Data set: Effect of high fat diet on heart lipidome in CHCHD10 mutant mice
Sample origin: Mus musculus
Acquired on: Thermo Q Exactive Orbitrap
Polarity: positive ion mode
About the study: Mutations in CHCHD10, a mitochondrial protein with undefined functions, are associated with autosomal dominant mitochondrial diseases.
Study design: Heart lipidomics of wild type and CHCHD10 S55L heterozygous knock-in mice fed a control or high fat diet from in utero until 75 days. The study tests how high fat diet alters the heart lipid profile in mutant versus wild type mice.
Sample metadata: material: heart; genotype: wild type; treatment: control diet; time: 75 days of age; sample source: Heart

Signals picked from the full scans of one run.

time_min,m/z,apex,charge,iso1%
23.06,251.1278,7.9e5,-,-
23.06,421.3826,6.7e5,-,-
23.06,407.3668,6.4e5,-,-
23.06,525.3848,5.6e5,-,-
23.08,373.2368,5.6e6,1,25
23.08,599.5536,4.6e6,1,53
23.08,507.3463,4.6e6,1,47
23.08,727.5656,4.1e6,-,-
23.08,477.4454,3.8e6,-,-
23.08,481.3307,3.6e6,1,42
23.08,796.5541,3.5e6,-,-
23.08,495.3462,3.5e6,1,23
23.08,545.5077,3.4e6,1,48
23.08,589.4249,3.3e6,1,43
23.08,728.5689,3.2e6,-,-
23.08,521.3627,3.2e6,1,25
23.08,823.6575,2.7e6,1,63
23.08,465.4453,2.5e6,-,-
23.08,1142.3648,2.4e6,-,-
23.08,319.1903,2.3e6,-,-
23.08,381.2424,2.0e6,-,-
23.08,259.2418,2.0e6,-,-
23.08,643.4721,1.8e6,-,-
23.08,271.2417,1.6e6,-,-
23.08,585.5389,1.4e6,-,-
23.08,367.3355,1.0e6,-,-
23.08,435.3982,9.7e5,-,-
23.08,355.2264,9.6e5,-,-
23.08,355.3355,8.9e5,-,-
23.08,469.3317,8.4e5,-,-
23.08,299.2733,7.9e5,-,-
23.08,369.3517,6.2e5,-,-
23.08,533.5079,6.1e5,-,-
23.08,383.3671,6.1e5,-,-
23.08,397.3832,5.8e5,-,-
23.08,595.4348,5.6e5,-,-
23.10,331.1898,4.8e6,1,17
23.10,387.2524,4.3e6,1,17
23.10,1143.3654,3.8e6,1,86
23.10,549.3936,3.7e6,1,40
23.10,888.7649,3.5e6,1,64
23.10,439.2841,2.6e6,-,-
23.10,413.2683,2.6e6,-,-
23.10,409.3827,2.1e6,-,-
23.10,263.1275,1.6e6,-,-
23.10,353.3201,1.5e6,-,-
23.10,339.3044,7.5e5,-,-
23.10,333.2056,6.2e5,-,-
23.12,524.3812,3.8e6,-,-
23.12,796.5692,2.5e6,-,-
23.12,914.7796,1.9e6,1,77
23.12,731.5751,1.9e6,-,-
23.12,812.5299,1.8e6,-,-
23.12,273.2574,1.6e6,-,-
23.12,532.4109,1.5e6,-,-
23.12,328.3076,1.3e6,-,-
23.12,475.4296,1.2e6,-,-
23.12,632.4746,1.2e6,-,-
23.14,828.6840,6.2e6,1,63
23.14,833.5834,4.4e6,-,-
23.14,862.7476,4.3e6,1,64
23.14,579.4325,1.1e6,-,-
23.14,449.4129,1.0e6,-,-
23.14,345.2058,1.0e6,-,-
23.16,531.4075,2.7e6,-,-
23.16,636.6643,1.1e6,-,-
23.16,637.6119,1.1e6,-,-
23.18,966.7527,1.4e6,1,65
23.18,651.5346,1.2e6,-,-
23.18,648.7376,1.1e6,1,44
23.18,811.6019,9.7e5,-,-
23.18,341.3046,6.1e5,-,-
23.20,604.5374,4.6e6,1,25
23.20,938.7798,1.4e6,-,-
23.20,760.5845,1.2e6,-,-
23.20,940.7381,7.8e5,1,53
23.20,623.5031,6.8e5,-,-
23.20,807.5727,6.5e5,-,-
23.20,722.6639,6.2e5,-,-
23.20,636.6282,5.7e5,-,-
23.20,1044.8341,5.0e5,-,-
23.20,706.6694,4.5e5,-,-
23.20,994.3281,4.3e5,2,128
23.22,629.5496,3.6e6,1,46
23.22,788.6753,3.2e6,1,61
23.22,890.7221,2.7e6,1,60
23.22,664.4561,1.2e6,-,-
23.22,339.2889,8.3e5,-,-
23.22,650.5215,7.5e5,-,-
23.22,607.5644,5.4e5,-,-
23.22,689.6436,4.9e5,-,-
23.22,642.6025,4.9e5,-,-
23.22,549.4873,4.7e5,-,-
23.22,835.4873,4.0e5,-,-
23.24,842.7074,2.8e6,1,48
23.24,864.7061,2.7e6,1,62
23.24,710.6653,9.0e5,1,57
23.24,836.6121,5.7e5,1,58
23.24,385.2733,5.4e5,-,-
23.24,920.8237,5.3e5,-,-
23.24,618.5128,5.1e5,-,-
23.24,604.6021,4.5e5,1,61
23.24,894.8086,4.3e5,1,59
23.24,732.7220,4.1e5,-,-
23.24,660.9520,4.0e5,-,-
23.24,482.4045,4.0e5,-,-
23.24,574.4908,3.9e5,-,-
23.24,663.6278,3.9e5,-,-
23.24,550.6279,3.8e5,-,-
23.24,551.5028,3.8e5,-,-
23.24,636.5550,3.5e5,-,-
23.24,1187.7492,3.4e5,-,-
23.24,640.5866,3.3e5,-,-
23.26,992.7693,4.9e6,1,63
23.26,1032.8349,2.6e6,1,61
23.26,794.6451,1.5e6,-,-
23.26,838.6922,1.3e6,-,-
23.26,724.7163,1.2e6,1,60
23.26,940.7945,1.1e6,-,-
23.26,622.6129,5.6e5,-,-
23.26,956.8007,5.3e5,-,-
23.26,684.6497,4.7e5,-,-
23.26,982.8194,4.4e5,1,66
23.26,754.7278,4.4e5,-,-
23.26,653.5477,3.7e5,-,-
23.26,787.6671,3.5e5,-,-
23.26,846.7526,3.4e5,-,-
23.26,587.5410,3.3e5,-,-
23.28,738.6597,4.5e6,1,54
23.28,838.7480,2.8e6,1,63
23.28,712.6443,2.4e6,1,56
23.28,391.2838,9.2e5,-,-
23.28,997.8676,8.4e5,1,51
23.28,1100.8616,6.8e5,1,80
23.28,680.6908,6.3e5,1,50
23.28,522.5606,5.9e5,1,34
23.28,1023.8827,5.7e5,1,62
23.28,635.5406,5.1e5,-,-
23.28,849.7727,4.9e5,-,-
23.28,802.6909,4.8e5,1,67
23.28,758.5684,4.4e5,-,-
23.28,776.6749,4.4e5,-,-
23.28,867.7751,3.7e5,-,-
23.28,834.7159,3.5e5,-,-
23.28,473.3985,3.3e5,-,-
23.30,942.7531,4.5e6,1,63
23.30,1070.8498,2.9e6,1,67
23.30,1008.8348,1.4e6,1,71
23.30,782.5698,6.3e5,-,-
23.30,826.7628,3.6e5,-,-
23.32,864.7638,5.2e6,1,62
23.32,916.7379,2.3e6,1,74
23.32,614.5718,6.9e5,1,33
23.32,941.7977,6.7e5,-,-
23.32,834.7528,3.8e5,-,-
23.32,949.9700,3.4e5,-,-
23.32,633.5300,3.3e5,-,-
23.34,870.6952,1.4e6,1,74
23.34,726.6592,9.1e5,1,55
23.34,338.3413,7.9e5,1,33
23.34,638.5710,5.1e5,1,47
23.34,750.6960,4.3e5,1,66
23.34,822.7533,4.1e5,-,-
23.34,793.6117,3.6e5,-,-
23.34,738.0587,3.5e5,-,-
23.34,790.5379,3.4e5,-,-
23.34,854.7432,3.1e5,-,-
23.34,832.8830,3.1e5,1,65
23.36,916.7949,5.1e6,1,76
23.36,837.5210,4.6e6,1,41
23.36,857.7259,1.2e6,1,33
23.36,806.5688,8.6e5,-,-
23.36,802.7634,8.5e5,1,48
23.36,613.5707,6.0e5,-,-
23.36,768.7425,4.6e5,-,-
23.36,1044.7962,4.4e5,1,92
23.36,661.9510,4.2e5,-,-
23.36,1035.8488,3.3e5,-,-
23.38,1018.7827,8.8e5,1,76
23.40,840.7069,6.7e6,1,61
23.40,724.6805,1.7e6,1,48
23.40,698.6647,7.8e5,1,57
23.40,1046.8529,7.3e5,1,78
23.40,738.7312,6.9e5,1,53
23.40,412.4508,4.9e5,-,-
23.40,663.9485,4.8e5,-,-
23.42,1084.8658,2.4e6,1,70
23.42,856.7238,1.9e6,-,-
23.42,665.6432,1.6e6,1,49
23.42,942.8091,1.1e6,-,-
23.42,647.6326,9.8e5,1,57
23.42,579.5248,7.8e5,-,-
23.42,691.6585,7.7e5,1,56
23.42,912.7606,7.0e5,1,58
23.42,828.7788,6.7e5,1,58
23.42,896.7112,5.6e5,1,61
23.42,664.7319,5.3e5,-,-
23.42,606.5529,5.1e5,-,-
23.42,937.8031,4.5e5,1,64
23.42,904.9401,4.0e5,1,55
23.42,910.7827,4.0e5,1,58
23.42,809.6624,3.9e5,-,-
23.42,808.6606,3.5e5,-,-
23.42,772.2737,3.5e5,-,-
23.44,752.6748,1.6e6,1,49
23.44,900.8011,6.2e5,1,45
23.44,313.2734,4.6e5,-,-
23.44,673.6484,4.5e5,-,-
23.44,787.6034,4.2e5,-,-
23.44,708.6857,4.0e5,-,-
23.44,847.6774,4.0e5,1,76
23.44,694.7063,3.8e5,-,-
23.44,1022.8524,3.6e5,-,-
23.44,832.7347,3.1e5,-,-
23.46,781.6482,3.3e6,1,64
23.46,968.8176,6.1e5,-,-
23.46,967.8137,5.2e5,-,-
23.46,950.8153,5.0e5,1,54
23.46,923.7096,4.7e5,1,75
23.46,682.6702,3.7e5,-,-
23.46,1000.8322,3.7e5,-,-
23.46,964.8332,3.6e5,-,-
23.46,621.6172,3.4e5,-,-
23.46,875.7887,3.4e5,-,-
23.48,778.6909,1.9e6,1,54
23.48,1028.8635,8.8e5,1,84
23.48,790.7618,7.6e5,1,49
23.48,986.8149,7.2e5,-,-
23.48,1014.8483,6.4e5,1,67
23.48,936.8014,6.0e5,-,-
23.48,872.7445,5.5e5,-,-
23.48,1061.8692,5.0e5,-,-
23.48,952.8302,4.5e5,1,49
23.48,676.9995,4.1e5,-,-
23.48,808.5813,3.6e5,-,-
23.48,912.8003,3.1e5,-,-
23.50,1020.7992,2.3e6,1,82
23.50,804.7066,1.4e6,1,51
23.50,949.7247,1.3e6,1,61
23.50,848.8058,5.2e5,-,-
23.50,1002.8464,4.7e5,1,62
23.50,965.6990,4.0e5,-,-
23.50,999.7411,3.7e5,-,-
23.52,1010.8509,1.1e6,-,-
23.52,1052.9179,4.0e5,-,-
23.54,830.7217,9.3e5,1,53
23.54,662.9470,8.8e5,-,-
23.54,984.8344,8.3e5,1,66
23.54,752.7481,7.9e5,1,64
23.54,1025.8962,5.5e5,-,-
23.54,1046.8129,5.0e5,1,99
23.54,748.5260,3.8e5,-,-
23.54,481.3309,3.7e5,-,-
23.56,923.7446,1.9e6,-,-
23.56,577.4249,1.7e6,1,48
23.56,739.5651,1.6e6,1,65
23.56,523.3780,1.6e6,-,-
23.56,831.6637,9.9e5,1,59
23.56,1060.8644,8.6e5,-,-
23.56,943.8132,7.0e5,-,-
23.56,327.3042,7.0e5,-,-
23.56,613.5698,6.2e5,-,-
23.56,331.1901,5.9e5,-,-
23.56,599.5537,5.2e5,-,-
23.56,836.7672,4.8e5,-,-
23.58,964.8096,5.7e6,1,83
23.58,918.8094,5.6e6,1,61
23.58,907.7253,5.3e6,1,75
23.58,892.7942,4.7e6,1,66
23.58,936.7784,4.0e6,1,69
23.58,713.5497,3.5e6,1,54
23.58,781.6117,3.1e6,1,54
23.58,671.5024,2.8e6,1,56
23.58,645.4868,2.4e6,1,47
23.58,535.3775,2.4e6,1,44
23.58,603.4401,2.4e6,1,51
23.58,467.3150,2.1e6,1,37
23.58,924.7514,2.0e6,-,-
23.58,901.6459,1.9e6,1,48
23.58,866.7780,1.7e6,1,64
23.58,399.2523,1.7e6,-,-
23.58,932.7679,1.6e6,1,65
23.58,455.3151,1.6e6,-,-
23.58,509.3626,1.5e6,1,48
23.58,591.4407,1.5e6,1,41
23.58,659.5024,1.4e6,1,52
23.58,727.5654,1.4e6,1,55
23.58,441.2995,1.3e6,1,21
23.58,876.8005,1.3e6,1,62
23.58,753.5799,9.6e5,-,-
23.58,850.7840,9.3e5,1,61
23.58,708.7215,8.4e5,-,-
23.58,507.3470,8.2e5,-,-
23.58,456.3185,8.2e5,-,-
23.58,643.4713,8.0e5,-,-
23.58,767.5966,7.6e5,-,-
23.58,575.4088,7.4e5,-,-
23.58,387.2527,7.0e5,-,-
23.58,685.5190,6.7e5,-,-
23.58,617.4557,6.6e5,-,-
23.58,1011.8541,5.9e5,-,-
23.58,631.4705,5.9e5,-,-
23.58,549.3939,5.7e5,-,-
23.58,547.4714,5.3e5,-,-
23.58,589.4245,5.3e5,-,-
23.58,495.3467,5.2e5,-,-
23.58,477.4449,5.1e5,-,-
23.58,1036.8627,5.0e5,-,-
23.60,740.6752,3.6e6,1,45
23.60,902.8144,1.8e6,-,-
23.60,975.7391,1.5e6,1,56
23.60,804.7783,1.1e6,1,60
23.60,944.8183,9.9e5,-,-
23.60,862.7843,9.7e5,-,-
23.60,373.2372,9.3e5,-,-
23.60,395.3670,7.5e5,-,-
23.60,807.6276,6.2e5,-,-
23.60,1040.8603,5.0e5,-,-
23.62,830.7934,1.1e6,1,63
23.62,874.7852,7.5e5,-,-
23.62,889.8029,6.9e5,-,-
23.62,1054.8765,5.4e5,-,-
23.64,550.5917,2.1e6,1,33
23.64,891.6824,9.2e5,-,-
23.64,958.7847,6.6e5,-,-
23.64,664.9435,5.8e5,-,-
23.66,875.7084,2.6e6,1,72
23.66,865.5528,2.3e6,1,60
23.66,849.6929,1.7e6,1,66
23.66,914.8151,1.7e6,-,-
23.66,926.8140,1.2e6,-,-
23.66,823.6771,1.2e6,-,-
23.66,885.7593,6.9e5,-,-
23.66,516.5132,5.2e5,-,-
23.66,736.0608,4.6e5,-,-
23.68,966.8474,4.9e6,1,65
23.68,1022.8143,4.3e6,1,74
23.68,754.6909,2.7e6,1,50
23.68,928.8304,2.6e6,-,-
23.68,938.8167,2.5e6,-,-
23.68,955.8499,2.5e6,-,-
23.68,952.8329,2.0e6,1,82
23.68,917.6984,1.8e6,1,75
23.68,900.7123,1.7e6,-,-
23.68,897.8635,1.4e6,-,-
23.68,1003.8501,1.0e6,-,-
23.68,853.7275,8.9e5,-,-
23.68,388.3415,6.5e5,-,-
23.68,793.5555,6.4e5,-,-
23.68,873.6912,5.9e5,-,-
23.68,1055.8811,5.9e5,-,-
23.70,899.7132,1.4e6,-,-
23.70,632.5278,7.5e5,-,-
23.70,1048.8286,7.1e5,-,-
23.70,914.7778,5.6e5,-,-
23.70,983.8714,5.1e5,-,-
23.72,1030.8783,4.1e6,1,66
23.72,1004.8628,3.8e6,1,76
23.72,1016.8627,2.8e6,1,66
23.72,941.8348,1.5e6,-,-
23.74,951.7390,5.9e6,1,71
23.74,925.7240,5.3e6,1,70
23.74,990.8472,2.7e6,1,64
23.74,988.8321,1.7e6,1,78
23.74,941.6988,1.5e6,1,60
23.74,409.3824,8.2e5,-,-
23.74,959.7876,5.5e5,-,-
23.76,780.7066,3.9e6,1,63
23.76,967.7147,2.0e6,1,49
23.76,977.7553,1.6e6,-,-
23.76,426.4666,1.1e6,-,-
23.76,1115.8817,5.2e5,-,-
23.76,782.5685,5.2e5,-,-
23.76,369.3514,4.3e5,-,-
23.78,858.7535,5.4e6,1,57
23.78,832.7382,3.7e6,1,58
23.78,792.5528,1.3e6,-,-
23.78,706.6482,8.4e5,-,-
23.78,768.5521,6.7e5,-,-
23.80,806.7223,5.0e6,1,54
23.80,737.0576,6.0e5,-,-
23.82,909.7701,5.0e6,-,-
23.82,964.8315,3.5e6,1,53
23.82,1056.8930,9.7e5,-,-
23.82,970.7324,8.2e5,-,-
23.82,887.7816,5.9e5,-,-
23.84,934.7841,4.7e6,1,67
23.84,908.7688,4.6e6,-,-
23.84,922.8801,2.5e6,-,-
23.84,943.7134,2.4e6,1,58
23.84,922.7069,1.6e6,-,-
23.84,960.7992,1.5e6,1,77
23.84,923.6917,1.5e6,-,-
23.86,1024.8308,3.7e6,1,69
23.86,1058.9078,1.1e6,-,-
23.88,825.6927,2.1e6,1,37
23.88,864.8005,1.7e6,-,-
23.88,1090.8780,1.5e6,1,68
23.88,797.7307,1.3e6,-,-
23.88,521.4560,9.7e5,-,-
